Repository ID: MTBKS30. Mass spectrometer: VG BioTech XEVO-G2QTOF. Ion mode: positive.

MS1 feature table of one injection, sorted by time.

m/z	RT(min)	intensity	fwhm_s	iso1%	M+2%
130.967	6.94	3.4e2	2	-	-
111.521	6.94	2.9e2	1	-	-
90.506	6.94	3.0e2	2	-	-
139.987	6.97	4.6e2	2	-	-
295.226	6.99	2.9e2	2	-	-
186.955	6.99	3.5e2	1	-	-
184.985	7.00	5.2e2	3	-	-
90.505	7.01	3.0e2	1	-	-
110.021	7.01	4.7e2	1	-	-
163.039	7.01	4.4e2	0	-	-
223.064	7.02	2.9e2	1	-	-
186.983	7.02	3.1e2	1	-	-
324.209	7.03	2.9e2	1	-	-
111.521	7.03	3.5e2	2	-	-
324.216	7.04	6.9e2	1	-	-
149.133	7.05	2.9e2	1	-	-
214.089	7.05	3.9e2	1	-	-
214.089	7.07	3.6e2	1	-	-
329.281	7.07	6.5e2	2	29	-
111.521	7.08	3.2e2	2	-	-
110.019	7.09	4.5e2	1	-	-
184.985	7.09	4.4e2	6	-	-
188.955	7.10	2.9e2	1	-	-
169.975	7.10	3.7e2	1	-	-
169.979	7.14	3.1e2	1	-	-
184.987	7.14	3.4e2	1	-	-
139.988	7.15	3.4e2	3	-	-
139.986	7.20	3.3e2	2	-	-
184.986	7.22	4.0e2	2	-	-
190.959	7.23	2.9e2	1	-	-
241.233	7.24	5.5e2	1	-	-
241.242	7.25	3.3e2	1	-	-
111.520	7.25	3.6e2	3	-	-
169.976	7.26	3.2e2	1	-	-
184.986	7.26	4.0e2	1	-	-
163.039	7.26	2.9e2	4	-	-
204.138	7.27	3.2e2	3	-	-
139.990	7.30	3.6e2	2	-	-
184.986	7.30	4.1e2	1	-	-
90.507	7.32	3.5e2	1	-	-
343.294	7.34	3.1e2	2	-	-
230.248	7.35	4.6e2	2	-	-
153.127	7.36	3.0e2	1	-	-
139.987	7.37	3.2e2	3	-	-
158.961	7.39	7.5e2	10	-	-
223.987	7.39	2.9e2	1	-	-
184.987	7.40	5.5e2	2	-	-
153.128	7.41	3.0e2	1	-	-
184.984	7.41	5.1e2	2	-	-
169.976	7.42	3.1e2	1	-	-
261.052	7.43	4.9e2	2	-	-
111.522	7.43	4.4e2	3	-	-
261.046	7.44	3.4e2	1	23	-
245.079	7.44	6.1e2	2	-	-
261.056	7.44	5.5e2	2	21	-
184.988	7.44	3.3e2	1	-	-
223.095	7.45	5.3e2	1	-	-
110.020	7.45	4.1e2	1	-	-
261.051	7.46	3.7e2	1	-	-
153.129	7.46	3.0e2	1	-	-
139.989	7.46	4.3e2	7	-	-
90.505	7.50	3.6e2	2	-	-
139.991	7.52	2.9e2	2	-	-
139.988	7.54	3.7e2	1	-	-
149.020	7.54	2.9e2	2	-	-
163.038	7.58	3.0e2	2	-	-
90.507	7.58	3.6e2	2	-	-
169.976	7.58	3.0e2	3	-	-
251.205	7.60	3.0e2	1	-	-
184.982	7.60	3.8e2	1	-	-
163.038	7.61	3.6e2	2	-	-
251.199	7.61	3.4e2	1	-	-
184.985	7.62	5.7e2	4	-	-
251.206	7.63	2.9e2	1	-	-
184.988	7.63	4.2e2	1	-	-
199.169	7.64	3.4e2	1	-	-
139.988	7.66	3.7e2	6	-	-
90.507	7.67	4.3e2	1	-	-
251.200	7.67	3.0e2	1	-	-
90.505	7.68	3.5e2	1	-	-
184.982	7.69	4.4e2	1	-	-
345.607	7.69	3.3e2	1	15	-
158.963	7.69	5.8e2	3	-	-
110.022	7.69	3.1e2	1	-	-
326.087	7.69	4.4e2	1	-	-
494.188	7.69	3.5e2	1	-	-
325.593	7.70	6.3e2	2	-	-
514.206	7.70	3.0e2	1	-	-
1021.374	7.70	5.6e2	0	-	-
172.169	7.70	5.6e2	1	-	-
326.585	7.70	3.0e2	2	-	-
304.577	7.70	6.8e2	1	-	-
316.098	7.70	3.9e2	1	-	-
326.080	7.70	3.7e2	1	-	-
308.111	7.70	3.3e2	2	-	-
172.171	7.71	7.7e2	1	-	-
1021.392	7.71	7.3e2	3	-	-
1021.413	7.71	4.4e2	1	-	-
188.960	7.71	3.0e2	3	-	-
305.575	7.71	4.3e2	3	-	-
1022.408	7.72	4.4e2	1	24	-
251.205	7.72	3.2e2	1	-	-
324.090	7.72	4.8e2	3	-	-
1022.364	7.72	2.9e2	1	-	-
251.199	7.73	3.5e2	1	-	-
326.085	7.73	6.8e2	0	-	-
325.588	7.73	4.6e2	1	-	-
494.196	7.73	3.8e2	1	34	-
304.574	7.73	7.6e2	2	-	-
528.235	7.73	4.6e2	1	-	-
528.215	7.73	5.2e2	0	-	-
556.256	7.73	3.4e2	1	-	-
190.956	7.73	2.9e2	0	-	-
325.592	7.74	4.8e2	1	-	-
494.187	7.74	3.2e2	1	-	-
552.219	7.74	3.2e2	1	-	-
326.090	7.75	3.3e2	0	61	-
90.504	7.75	3.2e2	1	-	-
295.226	7.75	3.0e2	0	-	-
251.200	7.76	4.0e2	1	-	-
269.211	7.76	3.7e2	3	-	-
141.983	7.76	3.0e2	1	-	-
90.507	7.77	3.9e2	1	-	-
184.986	7.78	5.3e2	7	-	-
251.203	7.78	3.7e2	1	-	-
163.038	7.78	3.0e2	3	-	-
158.961	7.79	7.0e2	4	-	-
251.199	7.79	3.3e2	4	-	-
110.020	7.82	3.6e2	3	-	-
184.984	7.84	4.9e2	1	-	-
186.980	7.84	3.1e2	1	-	-
158.958	7.86	5.1e2	2	-	-
158.961	7.89	5.9e2	6	-	-
90.505	7.89	3.9e2	2	-	-
163.037	7.89	3.1e2	1	-	-
149.931	7.90	3.0e2	1	-	-
184.986	7.91	4.8e2	2	-	-
281.250	7.91	3.0e2	1	-	-
281.247	7.94	3.6e2	3	-	-
184.988	7.96	5.1e2	2	-	-
149.930	7.96	2.8e2	2	-	-
158.961	7.97	5.0e2	3	-	-
111.522	7.97	4.2e2	1	-	-
112.519	7.98	3.0e2	1	-	-
158.959	7.99	3.3e2	1	-	-
90.506	8.00	4.2e2	1	-	-
163.040	8.01	3.0e2	1	-	-
111.522	8.04	4.3e2	2	-	-
184.985	8.05	5.6e2	4	11	-
90.507	8.06	5.2e2	2	-	-
139.987	8.07	4.6e2	1	-	-
281.244	8.07	3.2e2	1	-	-
129.125	8.08	3.0e2	1	-	-
110.020	8.08	4.0e2	1	-	-
158.961	8.09	5.8e2	4	-	-
129.128	8.09	3.3e2	3	-	-
281.247	8.10	4.6e2	3	29	-
251.203	8.14	3.3e2	1	-	-
281.250	8.16	4.1e2	3	31	-
163.039	8.17	3.4e2	1	-	-
90.506	8.17	4.5e2	2	-	-
111.521	8.18	4.3e2	4	-	-
149.931	8.18	3.1e2	0	-	-
281.243	8.18	3.8e2	1	-	-
91.504	8.19	2.9e2	2	-	-
295.231	8.20	2.9e2	1	-	-
279.232	8.21	2.9e2	0	-	-
281.249	8.22	4.2e2	2	-	-
184.986	8.23	5.9e2	10	-	-
110.021	8.23	3.9e2	1	-	-
112.518	8.24	3.5e2	1	-	-
184.987	8.24	5.5e2	1	-	-
90.505	8.25	4.0e2	1	-	-
186.985	8.25	3.1e2	1	-	-
163.039	8.26	3.1e2	3	-	-
279.232	8.27	4.2e2	2	-	-
110.019	8.28	3.3e2	2	-	-
142.123	8.28	3.3e2	1	-	-
139.986	8.29	4.4e2	1	-	-
158.961	8.30	5.3e2	7	-	-
111.521	8.30	5.7e2	5	-	-
139.987	8.30	4.5e2	1	-	-
111.117	8.30	3.1e2	1	-	-
156.991	8.30	3.1e2	2	-	-
112.519	8.34	3.1e2	2	-	-
90.503	8.34	2.9e2	3	-	-
113.018	8.34	2.9e2	3	-	-
184.985	8.34	6.4e2	6	-	-
279.237	8.34	3.4e2	2	-	-
372.337	8.35	7.0e2	2	13	-
279.231	8.35	3.3e2	1	-	-
110.020	8.35	3.1e2	4	-	-
268.265	8.36	7.1e2	2	21	-
184.990	8.36	3.7e2	1	-	-
142.123	8.36	3.1e2	2	-	-
184.984	8.36	5.6e2	1	-	-
281.246	8.37	3.6e2	2	-	-
281.250	8.38	4.6e2	1	-	-
149.931	8.39	3.1e2	2	-	-
184.987	8.40	6.6e2	1	-	-
